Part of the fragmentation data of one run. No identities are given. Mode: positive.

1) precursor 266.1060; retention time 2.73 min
- 109.070:294
- 121.089:386
- 122.093:151
- 123.087:180
- 124.047:171
- 134.095:292
- 141.068:166
- 144.988:146
- 147.062:167
- 161.063:349
- 161.090:168
- 165.078:208
- 174.131:220
- 176.081:999
- 177.102:158
- 191.067:192
- 192.072:151
- 202.129:314

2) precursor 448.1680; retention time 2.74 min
- 132.045:12
- 259.119:999
- 260.123:103
- 277.135:28
- 284.114:518
- 285.118:62
- 301.141:187
- 302.129:22
- 302.146:32
- 319.143:12
- 319.156:27
- 320.153:16
- 406.172:352
- 407.180:36
- 430.186:11
- 431.171:34

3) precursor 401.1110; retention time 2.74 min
- 175.073:134
- 176.083:274
- 177.084:38
- 191.071:321
- 192.074:43
- 192.082:35
- 193.083:40
- 205.092:39
- 206.093:677
- 206.104:162
- 207.101:999
- 208.103:63
- 222.115:308
- 237.051:31
- 237.064:32
- 237.073:32
- 252.991:32
- 265.131:253

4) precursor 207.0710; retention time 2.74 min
- 84.961:999
- 105.069:120
- 115.057:129
- 119.086:161
- 133.066:455
- 134.097:184
- 136.075:237
- 137.084:279
- 148.113:186
- 149.056:128
- 161.057:541
- 161.066:429
- 162.130:124
- 174.090:147
- 175.100:149
- 176.082:328
- 177.053:188
- 190.122:260

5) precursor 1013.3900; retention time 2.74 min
- 102.061:152
- 138.059:179
- 170.082:635
- 170.096:155
- 188.090:999
- 204.101:181
- 421.144:341
- 423.163:290
- 608.212:356
- 608.231:992
- 609.224:446
- 640.517:164
- 810.302:152
- 811.303:449
- 812.303:158
- 843.295:118
- 898.350:144
- 911.843:169

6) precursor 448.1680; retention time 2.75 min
- 216.114:11
- 242.099:11
- 259.119:999
- 260.122:94
- 277.129:15
- 284.114:456
- 285.106:13
- 285.116:33
- 285.134:14
- 301.142:160
- 302.143:20
- 319.156:26
- 406.173:272
- 407.175:33
- 431.177:16

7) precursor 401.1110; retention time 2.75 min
- 175.076:147
- 176.083:200
- 177.089:60
- 191.072:292
- 192.078:22
- 192.111:22
- 203.107:23
- 206.094:715
- 207.102:999
- 208.098:62
- 208.110:37
- 222.114:210
- 223.125:32
- 236.130:42
- 237.050:23
- 237.061:59
- 265.133:201
- 266.139:29

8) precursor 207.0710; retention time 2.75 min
- 84.961:613
- 93.071:109
- 104.060:96
- 105.073:110
- 106.048:86
- 119.075:90
- 121.092:180
- 131.052:238
- 133.064:164
- 133.072:220
- 137.086:227
- 149.060:260
- 161.060:999
- 163.077:105
- 172.115:112
- 176.085:343
- 177.055:201
- 190.119:122

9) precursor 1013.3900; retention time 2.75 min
- 138.053:111
- 170.079:82
- 170.092:230
- 188.089:592
- 204.092:351
- 218.073:79
- 236.083:84
- 405.148:161
- 421.146:287
- 421.164:101
- 423.141:80
- 608.234:999
- 609.249:90
- 627.236:91
- 796.333:75
- 804.337:113
- 811.307:262
- 825.293:130

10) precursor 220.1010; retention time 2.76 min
- 120.041:88
- 121.088:146
- 138.053:317
- 138.063:165
- 144.082:109
- 145.091:270
- 146.091:150
- 146.100:238
- 147.103:84
- 148.076:115
- 149.083:89
- 158.100:110
- 160.112:959
- 160.121:220
- 161.118:180
- 176.145:220
- 185.108:999
- 203.118:123

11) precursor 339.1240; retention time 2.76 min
- 103.064:186
- 110.070:277
- 120.077:201
- 120.087:283
- 121.086:372
- 130.049:312
- 133.066:296
- 152.109:202
- 177.112:285
- 226.085:229
- 235.114:255
- 236.088:285
- 254.099:999
- 254.108:256
- 254.129:194
- 275.056:209
- 303.172:237
- 321.143:522

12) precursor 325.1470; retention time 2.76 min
- 95.088:103
- 150.087:104
- 167.102:186
- 206.081:113
- 222.038:175
- 232.028:116
- 233.037:999
- 234.053:113
- 237.059:941
- 246.045:355
- 246.060:121
- 260.023:180
- 261.034:900
- 265.145:105
- 266.134:158
- 279.020:111
- 279.999:472
- 295.020:198

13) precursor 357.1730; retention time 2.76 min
- 84.045:263
- 100.114:694
- 114.091:999
- 117.139:134
- 130.049:321
- 142.095:133
- 147.076:163
- 157.102:226
- 175.112:415
- 184.133:168
- 193.124:131
- 209.165:406
- 213.193:303
- 213.203:400
- 224.126:301
- 227.173:187
- 322.251:425
- 340.259:558

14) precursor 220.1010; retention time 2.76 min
- 120.077:80
- 121.089:174
- 131.072:87
- 132.081:126
- 137.067:63
- 138.049:142
- 138.055:439
- 145.088:121
- 146.098:185
- 148.079:63
- 160.113:999
- 161.110:84
- 174.127:62
- 176.152:72
- 185.106:318
- 185.115:301
- 203.112:119
- 203.129:67

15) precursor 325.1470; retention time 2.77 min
- 70.072:113
- 165.104:113
- 193.035:161
- 206.080:257
- 206.096:102
- 233.031:135
- 233.041:272
- 234.044:96
- 237.060:999
- 246.032:105
- 246.047:352
- 260.018:93
- 261.035:431
- 263.014:101
- 265.010:94
- 279.993:165
- 295.021:140
- 308.044:125

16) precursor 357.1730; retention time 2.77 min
- 86.096:104
- 98.098:88
- 100.112:702
- 114.091:999
- 117.139:144
- 128.067:94
- 130.046:139
- 157.100:96
- 175.111:127
- 207.107:93
- 209.164:611
- 213.198:369
- 224.124:114
- 227.181:245
- 230.227:155
- 322.251:178
- 340.217:92
- 340.262:361

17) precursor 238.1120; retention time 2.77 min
- 94.072:10
- 108.081:154
- 109.085:17
- 122.055:59
- 122.061:126
- 133.099:12
- 134.097:11
- 136.076:583
- 137.083:999
- 138.086:37
- 138.100:15
- 149.138:18
- 158.098:12
- 166.128:24

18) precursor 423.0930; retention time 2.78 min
- 136.078:106
- 140.015:97
- 161.090:116
- 174.152:100
- 185.095:119
- 203.060:87
- 207.106:123
- 207.116:285
- 207.130:100
- 244.092:155
- 249.157:138
- 259.115:138
- 279.134:108
- 286.118:148
- 288.121:999
- 289.129:225
- 336.195:123
- 376.103:129

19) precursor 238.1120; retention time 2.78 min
- 89.057:16
- 105.066:13
- 106.062:13
- 107.073:32
- 108.084:104
- 122.059:175
- 129.133:26
- 136.076:603
- 137.084:999
- 138.080:13
- 138.088:66
- 150.093:17
- 161.095:24
- 164.070:13
- 178.104:13
- 205.070:13
- 220.134:12
- 223.039:14

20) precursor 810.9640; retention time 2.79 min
- 128.069:78
- 138.052:112
- 138.061:63
- 168.065:78
- 170.081:509
- 188.093:999
- 189.098:107
- 204.084:86
- 204.093:60
- 206.102:48
- 218.063:137
- 218.075:54
- 405.145:101
- 421.146:520
- 423.153:156
- 608.229:759
- 609.233:204
- 610.242:44

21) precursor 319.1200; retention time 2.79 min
- 156.140:51
- 156.147:84
- 167.092:57
- 174.148:105
- 230.098:56
- 231.077:245
- 233.091:51
- 233.139:135
- 234.127:68
- 257.096:68
- 259.118:619
- 259.130:159
- 260.103:127
- 260.123:97
- 277.128:999
- 278.128:58
- 284.114:634
- 285.117:65

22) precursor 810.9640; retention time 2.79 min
- 110.062:40
- 126.053:52
- 128.072:162
- 138.057:208
- 168.067:78
- 170.081:534
- 188.091:999
- 189.096:90
- 204.086:76
- 218.068:143
- 405.150:147
- 405.170:38
- 421.145:381
- 422.155:78
- 423.158:130
- 608.230:919
- 609.236:194
- 610.242:56

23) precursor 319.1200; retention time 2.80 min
- 132.049:58
- 134.064:50
- 151.059:64
- 174.151:77
- 187.088:61
- 230.095:95
- 231.069:103
- 231.086:226
- 233.140:129
- 259.121:686
- 259.142:74
- 260.106:53
- 260.119:121
- 277.130:999
- 278.124:59
- 278.133:121
- 284.116:752
- 285.116:85

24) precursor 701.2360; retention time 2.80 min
- 170.127:211
- 300.105:135
- 301.163:152
- 386.155:104
- 413.054:135
- 425.130:128
- 459.130:90
- 487.107:177
- 489.092:184
- 519.196:121
- 549.685:114
- 554.197:100
- 600.124:114
- 655.176:125
- 661.197:100
- 680.315:135
- 699.234:100
- 701.231:999

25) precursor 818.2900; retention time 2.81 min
- 128.070:389
- 128.085:101
- 138.054:380
- 170.084:622
- 171.095:132
- 188.093:999
- 189.096:109
- 204.084:151
- 218.063:192
- 405.145:197
- 421.147:190
- 435.268:111
- 477.211:144
- 608.230:875
- 620.216:179
- 622.554:155
- 630.220:107
- 640.249:142

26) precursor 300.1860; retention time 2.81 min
- 92.062:148
- 93.074:296
- 97.096:163
- 98.096:697
- 115.076:155
- 116.107:632
- 116.116:245
- 123.088:217
- 130.069:222
- 144.106:329
- 154.121:245
- 159.104:224
- 165.096:308
- 172.134:999
- 184.148:209
- 203.148:155
- 222.144:206
- 282.216:263

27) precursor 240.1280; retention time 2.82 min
- 83.088:29
- 94.066:31
- 96.081:999
- 97.083:27
- 107.051:74
- 110.099:45
- 122.096:23
- 123.080:44
- 124.112:382
- 125.120:68
- 136.113:165
- 137.096:131
- 147.080:26
- 165.092:68
- 194.152:101
- 194.162:89
- 222.152:98
- 223.152:29

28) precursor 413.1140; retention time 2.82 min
- 74.066:11
- 119.041:17
- 120.068:98
- 136.062:999
- 137.062:15
- 137.068:25
- 162.041:857
- 163.043:26
- 163.053:15
- 177.074:11
- 281.100:265
- 282.097:21
- 313.168:13

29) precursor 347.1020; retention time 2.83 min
- 136.073:145
- 140.073:140
- 142.092:155
- 147.115:131
- 167.070:236
- 174.149:264
- 185.076:373
- 185.087:321
- 203.052:383
- 243.124:238
- 244.151:188
- 258.154:181
- 301.115:191
- 301.128:999
- 302.124:242
- 302.137:284
- 304.136:135
- 330.170:135

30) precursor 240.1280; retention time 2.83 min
- 94.065:22
- 95.051:15
- 95.077:24
- 96.081:999
- 97.089:23
- 107.052:40
- 110.098:66
- 124.113:323
- 125.121:74
- 136.112:135
- 136.122:18
- 137.094:56
- 137.102:41
- 137.112:15
- 165.092:62
- 176.148:38
- 194.154:123
- 222.151:116

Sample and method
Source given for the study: cover crops
Preparation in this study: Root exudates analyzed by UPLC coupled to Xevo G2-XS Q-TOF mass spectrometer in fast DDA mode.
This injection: material: root exudate
Data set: CoverCrop RootExudates LCMS/MS DDA
